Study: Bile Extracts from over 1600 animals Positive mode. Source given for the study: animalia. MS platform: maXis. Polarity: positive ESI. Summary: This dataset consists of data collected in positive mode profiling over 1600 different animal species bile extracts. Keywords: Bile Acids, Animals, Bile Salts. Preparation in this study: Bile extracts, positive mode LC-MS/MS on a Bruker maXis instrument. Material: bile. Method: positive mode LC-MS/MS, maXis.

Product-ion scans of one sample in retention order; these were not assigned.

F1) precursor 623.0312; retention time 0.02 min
s (above 20% of base peak): 623.033; 540.007; 477.989; 558.017; 393.970; 475.995; 455.988 | m (5-20%): 413.977; 415.972; 541.011; 331.955; 351.960; 289.946; 457.979; 478.988 | w (below 5%): 287.949; 291.938; 559.020; 204.974; 395.960; 416.965; 353.956

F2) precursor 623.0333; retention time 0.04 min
s (above 20% of base peak): 540.004; 623.032; 477.990; 558.017; 393.972; 475.995 | m (5-20%): 455.988; 415.972; 413.975; 541.010; 331.954; 351.960; 289.944; 457.983; 373.962 | w (below 5%): 269.937; 352.945; 478.987; 287.946; 395.967; 353.958; 333.952

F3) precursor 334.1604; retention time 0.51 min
s (above 20% of base peak): 120.083; 121.086; 173.130; 201.125 | m (5-20%): 166.085; 167.091; 157.136; 156.103; 187.145; 215.139; 157.063; 128.112; 115.056; 148.065; 203.139; 143.123; 130.091; 116.074; 197.126; 104.057; 129.067 | w (below 5%): 132.105

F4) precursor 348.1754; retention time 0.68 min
s (above 20% of base peak): 201.122; 189.087; 173.128; 197.132; 171.079; 183.115 | m (5-20%): 126.052; 144.066; 120.084; 156.104; 141.107; 132.101; 198.076; 154.051; 212.102; 118.091; 114.073; 158.062; 155.124; 130.049; 233.140; 267.135

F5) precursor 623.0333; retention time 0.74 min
s (above 20% of base peak): 540.005; 623.032; 477.990; 558.014; 475.995 | m (5-20%): 455.988; 393.970; 415.977; 413.978; 331.951; 541.002; 351.961; 289.945; 478.992; 333.952 | w (below 5%): 329.960; 287.949; 201.123; 457.988; 291.938; 349.959; 269.939

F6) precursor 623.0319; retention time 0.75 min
s (above 20% of base peak): 540.006; 623.031; 477.989; 558.014; 393.972; 475.995; 455.985 | m (5-20%): 413.975; 331.953; 415.972; 541.007; 289.946; 351.960; 353.953; 395.965; 333.949; 290.930; 269.937; 125.994; 457.980; 478.985; 329.955

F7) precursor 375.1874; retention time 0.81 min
s (above 20% of base peak): 201.124; 217.082; 197.129; 181.061; 187.110; 133.063; 102.060; 129.066; 243.138; 132.104; 114.069; 157.064 | m (5-20%): 183.108; 130.054; 229.113; 129.107; 147.078; 136.067; 212.093; 209.059; 244.167; 139.052

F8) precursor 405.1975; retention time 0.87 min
s (above 20% of base peak): 189.090; 217.082; 171.077; 126.057; 144.066; 132.105; 143.120; 154.045; 138.061; 189.118; 201.126 | m (5-20%): 212.090; 229.118; 274.103; 175.118; 187.110; 130.092; 159.077; 195.081; 183.114; 201.094; 155.084

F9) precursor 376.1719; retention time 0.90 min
s (above 20% of base peak): 217.083; 181.059; 199.072; 201.124; 197.129; 157.065; 132.101; 243.132; 102.059; 139.055; 182.050; 133.061; 154.048; 146.043 | m (5-20%): 130.088; 115.091; 147.113; 245.077; 156.104; 226.086; 212.093; 171.082

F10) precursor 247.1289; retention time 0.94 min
s (above 20% of base peak): 110.073; 167.096; 122.072; 201.103; 178.066; 158.058 | m (5-20%): 130.071; 141.105; 183.114; 110.028; 120.085; 195.089; 129.100; 132.100; 99.099; 113.113; 155.121; 175.125; 154.078; 103.059; 111.080; 138.097

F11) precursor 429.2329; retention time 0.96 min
s (above 20% of base peak): 215.140 | m (5-20%): 245.113; 216.142; 185.096; 187.107; 217.119; 110.071; 213.089; 169.137; 169.101 | w (below 5%): 127.087; 229.158

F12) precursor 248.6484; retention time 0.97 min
s (above 20% of base peak): 195.087; 110.074; 167.093; 158.063; 201.108; 178.065; 201.125; 122.074; 111.074 | m (5-20%): 150.065; 143.119; 183.115; 175.119; 203.126; 166.072; 110.029; 146.068; 223.155; 195.044; 160.079; 175.085; 132.106

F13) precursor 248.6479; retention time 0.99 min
s (above 20% of base peak): 195.088; 167.094; 110.074; 178.062; 158.061; 201.104; 247.109; 122.075 | m (5-20%): 130.068; 196.082; 146.062; 143.124; 175.122; 202.108; 212.100; 130.092; 141.103; 160.076; 247.147; 156.079; 187.107; 183.110

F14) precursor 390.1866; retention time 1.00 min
s (above 20% of base peak): 309.180; 230.136; 216.122; 195.080; 212.131; 231.097; 150.093; 164.110; 197.129; 357.201; 180.106; 339.187; 198.111; 132.104; 102.057; 243.128; 129.067; 201.124; 196.131; 210.112 | m (5-20%): 168.068; 196.103

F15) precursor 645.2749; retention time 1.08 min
s (above 20% of base peak): 245.113; 245.080; 302.133; 155.084; 217.084 | m (5-20%): 246.118; 303.133; 127.087; 344.143; 401.196; 215.142; 199.075; 231.100; 231.170; 284.120; 227.104 | w (below 5%): 173.097; 217.123; 120.080; 238.117

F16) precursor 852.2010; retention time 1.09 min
s (above 20% of base peak): 231.171; 622.029; 229.153 | m (5-20%): 232.174; 132.103; 623.035 | w (below 5%): 116.071; 623.005

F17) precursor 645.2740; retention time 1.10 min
s (above 20% of base peak): 245.116; 245.082; 302.134; 155.084; 217.083; 127.089 | m (5-20%): 246.113; 401.198; 215.143; 303.139; 285.118; 120.083; 181.057; 344.145; 301.117; 227.096 | w (below 5%): 228.053; 284.117; 148.061; 314.136; 199.071

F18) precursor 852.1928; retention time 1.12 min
s (above 20% of base peak): 231.171; 622.029; 229.154 | m (5-20%): 232.177; 132.104; 623.027; 116.072; 185.165 | w (below 5%): 230.147; 233.150

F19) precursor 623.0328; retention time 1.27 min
s (above 20% of base peak): 623.031; 540.006; 558.013; 477.989; 475.992; 393.967; 455.986 | m (5-20%): 413.977; 415.970; 331.953; 541.004; 289.942; 351.960; 457.986; 269.939; 478.990 | w (below 5%): 353.956; 333.951; 291.934; 559.014; 373.964; 290.929

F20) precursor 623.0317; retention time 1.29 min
s (above 20% of base peak): 540.006; 623.032; 477.990; 558.016; 475.996; 393.970; 455.986 | m (5-20%): 415.970; 413.975; 541.008; 331.953; 351.959; 289.944; 457.984; 478.991; 353.956; 329.956; 287.950 | w (below 5%): 291.939; 373.962; 290.926; 352.940

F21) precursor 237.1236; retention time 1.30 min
s (above 20% of base peak): 120.084; 120.047 | m (5-20%): 154.023; 164.077; 103.061; 121.085; 164.051; 194.045; 107.054; 100.109; 110.075; 126.027; 166.087; 186.081; 108.043; 220.122; 190.056; 130.055; 216.037; 204.094; 223.038 | w (below 5%): 182.132

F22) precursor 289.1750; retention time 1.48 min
s (above 20% of base peak): 130.089; 144.105; 273.125 | m (5-20%): 245.131; 227.118; 176.076; 185.113; 98.100; 138.072; 112.055; 199.128; 243.112; 183.075; 214.116; 175.123; 199.099; 230.035; 175.088; 227.143; 274.139; 201.121; 218.098

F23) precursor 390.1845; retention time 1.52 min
s (above 20% of base peak): 216.125; 230.139; 309.181; 150.093; 198.113; 102.059; 195.080; 197.129; 180.105; 357.196; 231.094; 355.180; 164.113; 182.117; 149.023; 132.108 | m (5-20%): 173.094; 213.089; 120.085; 225.119; 201.127; 168.101

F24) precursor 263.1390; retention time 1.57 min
s (above 20% of base peak): 120.084; 170.062; 103.055 | m (5-20%): 188.072; 197.132; 171.066; 258.034; 188.047; 185.095; 142.053; 142.070; 141.106; 145.075; 164.074 | w (below 5%): 261.085; 129.051; 148.113; 210.047; 230.021; 178.067; 237.119; 218.064

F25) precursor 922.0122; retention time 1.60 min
s (above 20% of base peak): 922.016 | w (below 5%): 789.978; 215.144; 752.283; 131.134; 524.182; 509.621; 246.127; 415.221; 110.075; 249.886; 677.976; 680.313; 789.789; 180.073; 453.215

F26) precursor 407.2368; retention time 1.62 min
s (above 20% of base peak): 230.139; 212.129; 323.194; 196.134; 189.089; 164.113; 212.092; 371.221; 217.085; 353.201; 210.113 | m (5-20%): 110.069; 144.070; 213.131; 136.078; 171.083; 277.191; 166.089; 231.141; 226.098; 258.124; 324.196

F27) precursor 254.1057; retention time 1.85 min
s (above 20% of base peak): 136.076; 110.075 | m (5-20%): 206.109; 123.048; 119.051; 130.053; 207.087; 137.077; 138.051; 228.119; 120.078; 191.050; 148.054; 209.128; 195.109; 189.073; 167.040; 191.093; 107.043; 124.095; 197.107; 129.065

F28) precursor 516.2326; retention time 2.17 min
s (above 20% of base peak): 173.093; 203.067; 231.065 | m (5-20%): 187.105; 245.114; 185.053; 174.096; 201.127; 215.141; 185.092; 169.062; 229.158; 288.163; 187.078; 157.139; 215.113; 284.119; 224.070; 110.074; 188.105; 172.070; 127.082

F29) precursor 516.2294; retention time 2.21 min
s (above 20% of base peak): 173.095; 231.063 | m (5-20%): 203.067; 185.057; 114.070; 174.091; 110.078; 201.109; 181.063; 197.130; 367.129; 187.105; 217.097; 231.096; 227.060; 187.082; 199.105; 258.144; 286.180; 235.109; 175.123; 204.072

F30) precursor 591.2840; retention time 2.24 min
s (above 20% of base peak): 215.138; 293.117; 216.130; 201.126; 265.121; 295.127; 187.111; 215.100 | m (5-20%): 313.140; 341.128; 213.086; 323.112; 251.138; 507.247; 537.252; 214.075; 217.122; 305.111; 537.194; 182.122; 243.137; 232.081

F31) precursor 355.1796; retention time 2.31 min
s (above 20% of base peak): 251.149; 136.080; 110.076; 352.158; 166.063; 223.154; 272.171 | m (5-20%): 209.129; 350.213; 245.115; 156.085; 120.085; 255.143; 252.158; 194.083; 234.119; 178.136; 137.086; 229.149; 227.101; 190.139; 181.067

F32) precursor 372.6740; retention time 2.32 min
s (above 20% of base peak): 197.128; 148.063; 215.139; 245.112; 245.079; 215.107; 187.110; 199.180; 229.152; 183.110; 344.135; 227.102; 302.134; 147.115; 155.084; 102.060; 201.122; 127.087 | m (5-20%): 130.056; 217.081; 148.040; 157.097

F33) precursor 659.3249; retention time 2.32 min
s (above 20% of base peak): 217.119; 201.125; 229.119; 215.107 | m (5-20%): 332.140; 314.134; 187.107; 183.114; 310.178; 213.087; 199.107; 185.091; 211.106; 230.125; 443.220; 245.075; 202.125; 333.135; 231.084; 379.206; 215.137; 218.121

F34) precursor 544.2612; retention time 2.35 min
s (above 20% of base peak): 245.112; 187.073 | m (5-20%): 246.114; 159.078; 217.114; 187.112; 144.104; 231.099; 157.132; 229.150; 185.165; 185.092 | w (below 5%): 201.120; 243.099; 215.141; 143.113; 299.127

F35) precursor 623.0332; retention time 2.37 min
s (above 20% of base peak): 540.006; 623.033; 477.988; 558.017; 393.970; 475.990 | m (5-20%): 455.988; 415.973; 541.007; 413.975; 331.951; 289.944; 351.959; 291.939; 287.953; 373.964; 478.989 | w (below 5%): 333.947; 559.017; 457.973; 395.957; 269.936

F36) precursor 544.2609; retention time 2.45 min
s (above 20% of base peak): 245.114 | m (5-20%): 217.117; 187.073; 159.077; 246.118; 144.102; 187.109

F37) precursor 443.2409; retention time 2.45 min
s (above 20% of base peak): 215.140; 244.166; 201.124; 229.152; 159.074; 213.089 | m (5-20%): 185.058; 217.123; 203.070; 185.096; 187.113; 231.064; 229.119; 231.102; 216.143; 245.171; 187.070; 147.111; 226.154; 132.105; 330.163; 142.058

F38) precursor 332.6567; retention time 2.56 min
s (above 20% of base peak): 156.078; 136.077; 235.118; 253.130; 237.122; 110.074; 173.130; 192.102 | m (5-20%): 120.083; 187.146; 283.142; 207.118; 174.095; 233.152; 217.130; 219.118; 101.076; 273.129; 193.101; 245.122; 201.126; 238.125

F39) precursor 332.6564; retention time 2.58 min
s (above 20% of base peak): 156.078; 136.078; 253.130; 235.120; 237.124; 110.074; 173.130 | m (5-20%): 120.083; 192.104; 174.095; 137.082; 187.149; 207.126; 238.119; 201.127; 193.095; 233.151; 236.123; 217.134; 170.065 | w (below 5%): 254.131; 157.077

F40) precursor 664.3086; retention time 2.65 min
s (above 20% of base peak): 253.131; 156.079; 237.124; 235.121; 265.118 | m (5-20%): 664.305; 120.085; 187.108; 254.129; 215.140; 110.075; 274.138; 400.192; 231.102; 259.091; 217.113; 245.120; 207.118; 229.156; 136.078; 304.109; 236.118

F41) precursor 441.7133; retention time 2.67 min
s (above 20% of base peak): 217.121; 357.179; 215.142; 120.083; 229.156; 147.116; 230.138; 175.074; 317.219; 274.106; 207.115; 164.110; 405.194; 213.125; 130.089; 358.187; 203.068 | m (5-20%): 189.088; 212.126; 244.093; 199.181; 129.105

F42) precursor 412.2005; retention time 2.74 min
s (above 20% of base peak): 195.088; 173.094; 187.109; 251.102; 178.063; 167.095; 136.079; 308.172; 229.156 | m (5-20%): 110.073; 215.139; 196.091; 174.096; 263.148; 122.074; 201.122; 166.063 | w (below 5%): 150.067; 199.180; 223.151; 206.085; 309.168

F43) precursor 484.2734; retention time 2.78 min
s (above 20% of base peak): 183.150; 256.128; 169.135 | m (5-20%): 159.078; 184.153; 215.142; 187.109; 341.218; 127.089; 155.083; 110.076; 229.152; 197.130; 211.140; 240.167; 238.125; 201.122; 156.078; 116.074; 136.078; 211.112; 166.088

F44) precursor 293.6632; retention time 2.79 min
s (above 20% of base peak): 244.166; 147.115 | m (5-20%): 185.057; 226.155; 245.172; 230.078; 129.103; 130.089; 195.043; 202.083; 120.084; 143.048; 201.127; 213.052 | w (below 5%): 229.123; 136.079; 278.146

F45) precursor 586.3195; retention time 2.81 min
s (above 20% of base peak): 244.165; 586.316; 358.202; 229.120; 147.117; 245.168 | m (5-20%): 201.123; 129.104; 341.180; 229.157; 296.163; 226.156; 343.153; 245.120; 313.188; 314.172; 260.196; 230.120; 213.092; 187.105; 226.126; 203.104

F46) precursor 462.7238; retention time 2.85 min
s (above 20% of base peak): 195.089; 274.139; 256.132; 167.095; 215.139; 178.061; 110.073; 308.172 | m (5-20%): 159.077; 155.082; 221.130; 263.145; 423.196; 279.139; 201.126; 196.091; 120.064; 203.104; 251.144; 344.144; 127.087; 257.132

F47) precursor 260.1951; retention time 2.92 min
s (above 20% of base peak): 130.088; 147.115; 129.106; 110.076 | m (5-20%): 102.057; 176.111; 175.124; 120.085; 182.098; 112.091; 196.114; 129.068; 175.109; 144.083; 187.111; 170.057; 126.094; 143.078; 124.119; 156.073; 223.105; 167.077

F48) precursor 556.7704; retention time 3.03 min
s (above 20% of base peak): 187.108; 296.136 | m (5-20%): 409.219; 278.124; 188.111; 215.138; 110.074; 230.113; 300.154; 120.084; 203.103; 381.220; 231.108; 410.219; 279.133; 229.156 | w (below 5%): 297.136; 245.112; 260.111; 270.103

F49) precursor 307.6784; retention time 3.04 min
s (above 20% of base peak): 244.165; 301.186; 157.136; 147.113; 127.088; 226.156; 129.103; 155.081 | m (5-20%): 130.090; 215.141; 110.072; 169.062; 283.174; 245.169; 195.091; 201.122; 185.129; 302.185; 187.073; 244.105; 175.111; 136.081

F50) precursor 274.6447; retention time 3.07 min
s (above 20% of base peak): 120.083; 175.121; 272.171 | m (5-20%): 115.090; 255.142; 158.093; 121.086; 103.059; 181.095; 140.083; 116.074; 249.127; 176.122 | w (below 5%): 195.116; 143.086; 102.058; 110.074; 186.092

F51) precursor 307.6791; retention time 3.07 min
s (above 20% of base peak): 244.166; 301.185; 195.088; 147.116; 157.137; 226.153; 129.104; 127.087; 110.075; 178.062; 215.140; 167.095 | m (5-20%): 130.087; 155.086; 175.122; 302.186; 294.156; 143.121; 251.152; 245.160; 156.075; 201.124

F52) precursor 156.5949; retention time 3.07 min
s (above 20% of base peak): 110.074; 130.100 | m (5-20%): 111.079; 110.046; 121.047; 114.106; 97.077 | w (below 5%): 111.057; 108.062; 116.071

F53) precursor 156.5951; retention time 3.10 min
s (above 20% of base peak): 110.075 | m (5-20%): 116.074; 136.086; 130.066; 121.042; 126.065; 109.080; 130.101; 147.056; 111.073; 95.039; 123.040; 127.090; 139.092; 143.094; 129.068 | w (below 5%): 114.099; 115.092; 119.062; 111.053

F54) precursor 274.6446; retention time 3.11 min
s (above 20% of base peak): 120.083; 175.118; 272.170 | m (5-20%): 110.076; 158.096; 115.091; 186.092; 103.057; 181.098; 249.127; 116.073; 129.102; 140.084; 255.141; 130.090; 102.059 | w (below 5%): 195.113; 121.084; 130.066; 156.079; 254.159; 147.115

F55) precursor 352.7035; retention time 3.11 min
s (above 20% of base peak): 244.166; 187.144; 215.139; 327.201; 129.104 | m (5-20%): 147.114; 226.155; 180.104; 110.073; 245.168; 173.130; 201.124; 136.077; 181.105; 255.146; 209.135; 197.134; 187.114; 120.084; 237.138; 130.087; 272.171

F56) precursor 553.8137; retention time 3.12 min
s (above 20% of base peak): 215.140; 426.233; 213.162; 185.166; 187.109; 155.083 | m (5-20%): 212.102; 272.161; 427.234; 266.152; 287.210; 398.241; 284.154; 229.156; 186.089; 285.158; 216.142; 283.104; 173.091; 127.090; 185.090; 326.173

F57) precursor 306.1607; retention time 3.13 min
s (above 20% of base peak): 195.087; 110.074; 167.094; 178.063 | m (5-20%): 294.159; 143.118; 223.156; 122.070; 175.123; 150.066; 245.131; 251.154; 129.106; 244.169; 245.111; 166.063; 261.098; 120.078; 147.110; 227.118; 201.124; 266.152

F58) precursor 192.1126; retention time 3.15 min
s (above 20% of base peak): 110.074; 175.120 | m (5-20%): 156.079; 116.074; 158.093; 130.097; 136.087; 111.076 | w (below 5%): 169.036

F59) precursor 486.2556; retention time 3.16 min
s (above 20% of base peak): 245.113; 129.104; 229.157; 302.132; 228.173; 155.081; 215.141 | m (5-20%): 256.169; 246.115; 344.149; 110.076; 227.104; 353.190; 127.085; 368.221; 201.124; 211.147; 267.110; 187.109; 183.154; 175.120; 244.168

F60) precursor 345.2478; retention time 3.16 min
s (above 20% of base peak): 129.105; 185.167; 246.182; 175.121; 187.148; 110.068; 232.141; 187.108 | m (5-20%): 147.116; 136.079; 229.133; 254.151; 156.083; 213.164; 139.082; 112.088; 130.084; 197.095; 201.126; 130.102; 188.092; 158.063
